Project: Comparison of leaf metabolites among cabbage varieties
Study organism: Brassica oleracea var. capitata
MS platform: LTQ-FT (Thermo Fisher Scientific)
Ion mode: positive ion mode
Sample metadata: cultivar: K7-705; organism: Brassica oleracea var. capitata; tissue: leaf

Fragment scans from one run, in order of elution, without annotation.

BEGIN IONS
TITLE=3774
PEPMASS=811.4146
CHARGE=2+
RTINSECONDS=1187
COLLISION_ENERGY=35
308.0961 2
665.8029 6
666.5322 13
680.1398 49
680.9247 15
722.7413 11
723.6696 4
728.0606 7
736.7599 100
737.5687 21
788.1645 16
788.9387 5
793.5592 7
802.0020 4
994.3848 4
995.5351 4
1065.4307 4
1066.5603 8
1164.4922 13
1165.5688 16
1166.6292 4
1221.5559 4
1222.5938 7
1223.4963 2
END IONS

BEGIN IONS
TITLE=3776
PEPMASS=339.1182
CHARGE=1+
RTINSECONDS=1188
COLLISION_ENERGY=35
145.1524 30
147.1274 7
162.0445 49
163.1828 67
177.1853 30
207.0397 7
210.1210 100
241.2890 6
244.8150 4
246.0172 6
256.1466 9
264.0074 26
268.0537 14
268.8167 5
272.8773 5
274.1349 50
279.8284 8
298.1201 5
303.2051 32
304.2647 19
307.2678 11
311.1965 20
316.3562 5
321.1549 90
322.0828 51
322.9844 29
324.2361 14
337.4130 6
END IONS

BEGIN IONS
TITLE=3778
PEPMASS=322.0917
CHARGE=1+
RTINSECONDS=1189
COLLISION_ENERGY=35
146.0532 100
226.0018 2
258.0475 3
276.0894 9
286.1264 6
304.0124 23
END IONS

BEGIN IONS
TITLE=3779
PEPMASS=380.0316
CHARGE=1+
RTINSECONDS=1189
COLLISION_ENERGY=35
311.9262 100
END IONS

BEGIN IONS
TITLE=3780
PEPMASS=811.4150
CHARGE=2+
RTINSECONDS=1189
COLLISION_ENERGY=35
308.2236 3
439.0919 2
538.1884 2
666.0610 13
666.8789 3
680.1202 45
681.0104 9
722.6727 14
727.7913 5
728.4294 3
736.6019 100
737.4077 24
788.0129 18
788.9555 6
793.1345 6
793.9117 4
801.4077 2
802.1876 4
994.3493 4
1065.4785 7
1066.5192 5
1164.4717 15
1165.5250 11
1166.5372 4
1221.6025 7
1222.5090 6
END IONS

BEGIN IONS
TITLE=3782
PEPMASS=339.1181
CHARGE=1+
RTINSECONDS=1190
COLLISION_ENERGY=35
111.0925 4
130.0756 4
145.0972 20
146.9993 5
149.9131 3
162.1677 27
163.1495 43
177.1998 10
190.1596 5
191.2201 3
210.0165 77
223.1199 2
241.2339 5
251.2224 5
263.9341 19
265.2544 6
274.1607 32
275.1817 4
279.1182 5
280.1691 6
293.1219 10
295.1538 7
298.2800 5
306.9615 8
321.2566 100
322.0823 22
323.1026 19
324.0411 4
END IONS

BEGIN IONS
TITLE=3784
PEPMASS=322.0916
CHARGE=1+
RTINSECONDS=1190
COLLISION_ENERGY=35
146.1101 100
258.1813 2
276.1000 11
286.1428 6
304.1534 22
END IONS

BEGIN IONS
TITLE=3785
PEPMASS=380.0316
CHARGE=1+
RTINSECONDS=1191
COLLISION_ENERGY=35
311.9263 100
END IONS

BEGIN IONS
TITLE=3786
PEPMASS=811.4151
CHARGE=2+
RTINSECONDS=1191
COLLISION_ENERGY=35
308.3298 2
538.2764 2
666.1641 10
680.1652 55
680.9742 10
722.6832 13
723.4925 4
728.1503 7
736.6655 100
737.4780 24
788.2827 17
789.0538 5
793.1640 6
794.0405 5
801.7782 4
802.5045 2
994.5549 4
995.4636 2
1065.4496 7
1066.4714 7
1164.5642 13
1165.5918 12
1166.5759 4
1221.5496 6
1222.5430 6
END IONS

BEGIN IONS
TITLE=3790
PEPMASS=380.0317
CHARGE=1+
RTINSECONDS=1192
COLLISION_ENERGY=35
311.9566 100
END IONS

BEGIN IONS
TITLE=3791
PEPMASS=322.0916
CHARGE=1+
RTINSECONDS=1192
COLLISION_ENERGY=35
146.0912 100
258.1669 3
276.0135 11
286.1566 6
304.1278 24
END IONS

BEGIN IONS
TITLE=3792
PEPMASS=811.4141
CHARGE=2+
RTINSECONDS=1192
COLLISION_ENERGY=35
308.1966 2
439.1357 2
666.1313 11
666.9122 2
680.1356 49
681.0096 11
722.3494 5
723.0699 12
727.9324 6
736.6444 100
737.4518 20
788.2111 20
788.9210 5
793.4216 7
794.3126 2
801.5925 3
994.5400 4
995.5926 2
1065.4534 4
1066.4576 5
1164.5164 12
1165.5940 16
1166.6030 4
1221.5713 6
1222.5190 5
END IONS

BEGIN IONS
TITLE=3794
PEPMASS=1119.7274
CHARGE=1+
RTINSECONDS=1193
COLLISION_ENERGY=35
432.2643 25
471.4758 25
654.5104 10
671.3574 17
820.0728 30
956.5132 100
986.2817 19
1021.9978 10
1060.2222 19
END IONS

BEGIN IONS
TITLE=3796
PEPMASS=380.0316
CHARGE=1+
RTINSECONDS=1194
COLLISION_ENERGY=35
311.9022 100
END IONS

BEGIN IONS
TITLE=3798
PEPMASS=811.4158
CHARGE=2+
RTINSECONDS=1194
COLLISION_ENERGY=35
439.3066 3
456.2516 2
666.2009 13
671.7430 2
680.1736 53
680.9767 14
722.7047 13
723.5474 3
728.1592 4
736.7147 100
737.4611 28
788.3681 22
793.6219 10
794.5889 3
802.1019 5
994.3924 3
995.4722 4
1065.4514 6
1066.4978 7
1164.5350 11
1165.5583 14
1166.6245 6
1221.5992 6
1222.6436 7
1223.6635 2
END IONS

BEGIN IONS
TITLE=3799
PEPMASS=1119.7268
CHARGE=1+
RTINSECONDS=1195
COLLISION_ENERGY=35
674.4677 38
685.4115 26
781.1545 51
802.5319 96
817.9775 64
958.5604 100
1005.7335 87
1021.3822 29
1026.3199 44
1091.4424 47
1101.9165 61
END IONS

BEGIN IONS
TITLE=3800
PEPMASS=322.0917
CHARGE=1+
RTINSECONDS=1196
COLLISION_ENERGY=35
146.1004 100
258.0600 3
276.0068 11
286.0858 7
304.0446 26
END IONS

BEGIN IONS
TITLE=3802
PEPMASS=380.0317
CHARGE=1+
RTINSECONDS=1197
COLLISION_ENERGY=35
311.9312 100
END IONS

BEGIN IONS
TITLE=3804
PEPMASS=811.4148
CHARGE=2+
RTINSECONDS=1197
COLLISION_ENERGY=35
666.1846 10
666.9641 4
680.2068 43
681.0244 12
722.8426 12
723.5829 3
727.6976 3
736.9017 100
737.8897 7
780.2615 2
788.2437 17
788.9792 6
793.5960 6
802.1202 4
994.4576 3
995.5000 3
1065.4747 4
1066.4702 4
1164.5190 10
1165.5095 16
1166.4954 3
1221.6078 2
1222.5541 5
1223.4868 2
END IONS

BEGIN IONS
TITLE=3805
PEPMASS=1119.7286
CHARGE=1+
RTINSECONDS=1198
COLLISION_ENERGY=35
522.9597 13
921.4390 100
977.9105 27
1053.0111 37
1091.7615 36
1101.4041 15
1104.7122 95
END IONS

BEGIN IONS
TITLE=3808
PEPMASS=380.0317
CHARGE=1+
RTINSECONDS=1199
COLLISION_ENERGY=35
311.9498 100
END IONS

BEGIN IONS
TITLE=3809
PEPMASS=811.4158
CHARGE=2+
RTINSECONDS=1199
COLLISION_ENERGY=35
666.1658 10
667.0743 3
671.6058 2
680.2285 42
680.8730 9
681.5290 4
722.7409 9
723.4483 4
727.7724 4
728.6297 3
736.7824 100
737.5170 24
787.8630 3
788.4974 17
793.2684 6
794.0173 7
802.0875 4
994.4102 3
995.3815 3
1065.4861 4
1066.6268 7
1067.5554 2
1164.6891 12
1165.6377 14
1166.6415 4
1221.7561 4
1222.5834 5
1223.6782 3
END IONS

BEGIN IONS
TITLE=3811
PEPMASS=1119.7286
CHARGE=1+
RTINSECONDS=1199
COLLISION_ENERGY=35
539.3381 30
799.7937 61
986.7640 100
1053.0059 11
1104.7305 44
END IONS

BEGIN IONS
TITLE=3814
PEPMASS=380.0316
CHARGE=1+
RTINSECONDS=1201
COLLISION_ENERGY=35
311.9290 100
END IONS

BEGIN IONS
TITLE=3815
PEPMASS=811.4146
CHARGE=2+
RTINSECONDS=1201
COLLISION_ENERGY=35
308.1527 2
456.2043 3
666.2167 13
667.0390 4
680.1402 50
680.9175 11
681.5772 3
682.6981 2
722.7734 14
723.6019 4
728.0766 7
736.6578 100
737.3983 39
788.4457 25
789.4484 3
793.6725 13
794.5129 4
801.8030 4
994.5254 3
995.5344 4
1065.4523 4
1066.4496 6
1164.5640 13
1165.5449 17
1166.5443 6
1221.5239 5
1222.5150 9
END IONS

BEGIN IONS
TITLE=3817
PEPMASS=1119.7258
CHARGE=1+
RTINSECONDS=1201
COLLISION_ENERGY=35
729.5206 68
779.7994 92
782.3524 57
827.4409 80
878.6986 33
967.6925 70
1091.2761 21
1101.1368 100
END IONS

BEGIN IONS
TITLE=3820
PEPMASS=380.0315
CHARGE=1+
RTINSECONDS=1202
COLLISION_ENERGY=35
311.9438 100
END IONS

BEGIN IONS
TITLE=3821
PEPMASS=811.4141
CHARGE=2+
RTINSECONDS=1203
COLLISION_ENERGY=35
308.2571 2
456.2358 2
538.2788 2
665.6679 3
666.5363 10
680.1715 43
680.9091 18
722.6701 12
723.5158 5
728.3058 6
736.3332 17
736.9969 100
737.9263 3
788.5043 18
793.7523 11
802.0228 3
995.1938 2
1065.4302 6
1066.4934 6
1164.5781 9
1165.5852 15
1166.5088 7
1221.6777 5
1222.6252 6
1223.5698 2
END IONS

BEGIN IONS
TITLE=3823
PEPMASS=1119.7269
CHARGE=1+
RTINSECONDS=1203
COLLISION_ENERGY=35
365.2413 32
667.9869 38
763.3907 19
821.0236 50
855.6289 13
881.3868 55
957.1792 60
966.9115 21
1087.7368 37
1091.3868 100
1092.3921 50
1101.7031 32
END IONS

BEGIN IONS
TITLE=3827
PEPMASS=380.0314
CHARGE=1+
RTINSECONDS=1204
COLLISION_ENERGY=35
311.8951 100
END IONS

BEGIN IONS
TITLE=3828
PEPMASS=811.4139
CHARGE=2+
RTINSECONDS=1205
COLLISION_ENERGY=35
308.1807 2
665.9606 6
666.5858 7
680.1591 49
681.0281 10
722.6739 12
723.4813 4
727.7405 3
728.5067 2
736.5848 100
737.4738 22
788.2077 21
789.0928 4
793.1420 8
793.8477 6
801.6964 5
802.5082 2
994.4271 3
1065.4263 6
1066.4578 5
1164.5654 14
1165.5914 12
1166.5333 3
1221.5381 4
1222.6085 5
1223.5808 2
END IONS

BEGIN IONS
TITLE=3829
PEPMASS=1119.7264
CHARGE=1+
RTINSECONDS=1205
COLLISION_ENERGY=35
535.1859 70
543.2393 34
588.1603 100
776.9569 30
906.4869 48
937.0793 54
1030.7700 13
END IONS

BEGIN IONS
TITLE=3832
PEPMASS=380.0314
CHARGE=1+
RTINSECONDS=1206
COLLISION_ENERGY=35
311.8826 100
END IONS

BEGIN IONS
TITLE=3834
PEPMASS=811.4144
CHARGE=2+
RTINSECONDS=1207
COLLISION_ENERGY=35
308.3988 3
538.2006 2
666.0522 14
666.9587 3
680.1142 48
680.9536 9
722.6553 11
723.5291 3
727.7270 4
728.4767 3
736.6509 100
737.4848 21
788.1375 18
788.9345 4
793.2079 6
793.8802 5
801.7401 5
994.3676 3
995.3862 2
1065.5117 6
1066.5969 5
1164.5542 14
1165.5856 14
1166.5828 4
1221.6030 5
1222.5427 4
END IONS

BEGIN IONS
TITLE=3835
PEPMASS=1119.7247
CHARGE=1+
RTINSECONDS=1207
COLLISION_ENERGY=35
387.1779 47
463.4711 45
631.2606 48
694.7264 20
728.3599 39
779.3547 25
821.7731 35
859.1570 41
902.0869 34
957.3507 82
960.7548 13
987.7474 27
994.5098 100
1000.1711 29
1055.5657 37
1101.3547 9
END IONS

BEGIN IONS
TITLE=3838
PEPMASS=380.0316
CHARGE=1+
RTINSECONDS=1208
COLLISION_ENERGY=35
311.8940 100
END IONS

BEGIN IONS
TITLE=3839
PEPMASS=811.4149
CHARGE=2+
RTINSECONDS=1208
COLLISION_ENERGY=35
665.8060 5
666.5840 9
671.6758 2
680.1114 47
681.0706 9
722.7501 12
723.7363 3
727.9174 7
736.6343 100
737.4604 23
788.1461 15
788.9230 7
792.9977 4
793.8124 8
801.7051 4
802.4517 2
994.3799 3
995.3968 3
1065.4890 5
1066.5032 5
1164.5073 11
1165.5427 12
1166.6729 4
1221.5127 5
1222.5823 6
END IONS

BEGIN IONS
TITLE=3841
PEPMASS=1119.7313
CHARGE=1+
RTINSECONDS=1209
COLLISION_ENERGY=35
508.1631 38
682.7580 25
878.2446 14
1061.3687 18
1065.3081 53
1091.6050 100
END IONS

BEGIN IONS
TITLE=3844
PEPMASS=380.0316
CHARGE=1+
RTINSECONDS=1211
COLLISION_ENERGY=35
311.9042 100
END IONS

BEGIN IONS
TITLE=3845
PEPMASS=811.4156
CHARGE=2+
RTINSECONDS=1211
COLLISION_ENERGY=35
308.2952 3
538.3835 2
666.1602 12
680.0866 51
680.9612 10
722.6221 11
723.5249 3
727.7759 5
728.5607 3
736.6262 100
737.4771 20
788.2072 15
789.0375 5
792.7117 3
793.5983 10
801.8879 6
994.4326 4
995.3980 2
1065.4779 7
1066.4512 5
1164.5542 17
1165.5371 12
1166.5697 4
1221.5565 4
1222.5643 5
1223.5413 2
END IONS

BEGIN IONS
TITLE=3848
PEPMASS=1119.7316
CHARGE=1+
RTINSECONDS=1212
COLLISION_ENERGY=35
531.2343 10
610.2858 10
730.5638 14
957.2417 14
1006.3822 34
1057.6689 18
1059.5505 10
1075.0913 34
1096.7534 100
1101.5144 24
END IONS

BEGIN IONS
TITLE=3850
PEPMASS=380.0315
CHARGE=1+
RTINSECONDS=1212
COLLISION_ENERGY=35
311.9320 100
END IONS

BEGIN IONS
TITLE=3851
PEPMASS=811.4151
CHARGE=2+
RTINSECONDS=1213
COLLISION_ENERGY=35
308.2185 2
538.2731 2
666.0672 13
666.9191 3
679.7900 27
680.4828 30
722.3846 7
723.3168 9
727.6579 4
728.4128 2
736.6004 100
737.5479 21
787.8799 10
788.6063 14
793.1321 7
794.0119 5
801.8519 7
994.4680 4
995.4694 3
1065.5281 6
1066.5588 6
1164.5287 16
1165.5767 11
1166.6737 4
1221.6011 6
1222.6204 5
END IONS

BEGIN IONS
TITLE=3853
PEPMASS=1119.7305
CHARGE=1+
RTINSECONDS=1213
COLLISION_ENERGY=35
533.5186 16
667.3120 72
717.8553 34
783.3906 79
905.4625 100
927.3186 23
1003.7180 37
1008.0339 14
1037.7572 64
1091.6138 42
END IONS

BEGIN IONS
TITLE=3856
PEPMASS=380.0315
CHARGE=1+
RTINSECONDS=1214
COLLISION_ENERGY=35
311.9221 100
END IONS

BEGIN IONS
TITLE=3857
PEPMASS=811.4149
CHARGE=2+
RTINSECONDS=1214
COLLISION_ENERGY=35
666.1384 13
666.9268 3
679.7427 20
680.4664 36
681.5762 3
722.4124 5
723.0697 8
727.7176 5
736.6406 100
737.4467 23
787.7881 5
788.4039 12
789.2403 4
793.0913 6
793.9116 5
801.6229 5
802.3488 3
994.3735 2
995.4610 3
1065.4990 7
1066.4901 4
1067.5015 2
1164.5891 15
1165.5620 11
1166.5989 3
1221.5548 4
1222.5288 5
1223.6227 2
END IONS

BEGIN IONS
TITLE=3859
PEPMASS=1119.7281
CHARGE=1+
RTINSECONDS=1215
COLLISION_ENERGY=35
397.0717 14
611.4137 100
913.1105 60
957.6063 66
1087.1328 48
1091.3918 71
END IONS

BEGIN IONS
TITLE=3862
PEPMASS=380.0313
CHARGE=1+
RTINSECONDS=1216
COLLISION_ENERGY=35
311.9439 100
END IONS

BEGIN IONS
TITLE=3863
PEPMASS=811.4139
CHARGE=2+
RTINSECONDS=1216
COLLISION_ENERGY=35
308.2395 2
439.1469 2
666.2033 14
667.1029 2
679.8068 17
680.5243 33
681.5355 2
722.7988 14
723.6037 3
727.6651 3
728.6259 3
736.6729 100
737.4697 24
787.8611 5
788.5248 18
792.7099 3
793.4166 7
794.1905 6
801.8087 5
994.4346 4
995.3862 2
1065.5391 5
1066.4686 5
1164.5120 13
1165.5586 14
1166.5925 4
1221.5675 5
1222.6289 6
END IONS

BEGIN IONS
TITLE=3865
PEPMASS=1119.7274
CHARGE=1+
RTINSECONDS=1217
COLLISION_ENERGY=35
478.3872 16
586.1277 41
669.5082 12
787.7811 12
793.0615 18
968.2505 13
1052.8661 18
1080.4319 84
1089.5842 100
END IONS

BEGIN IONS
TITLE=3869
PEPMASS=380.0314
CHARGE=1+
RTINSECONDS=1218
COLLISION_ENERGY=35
311.8947 100
END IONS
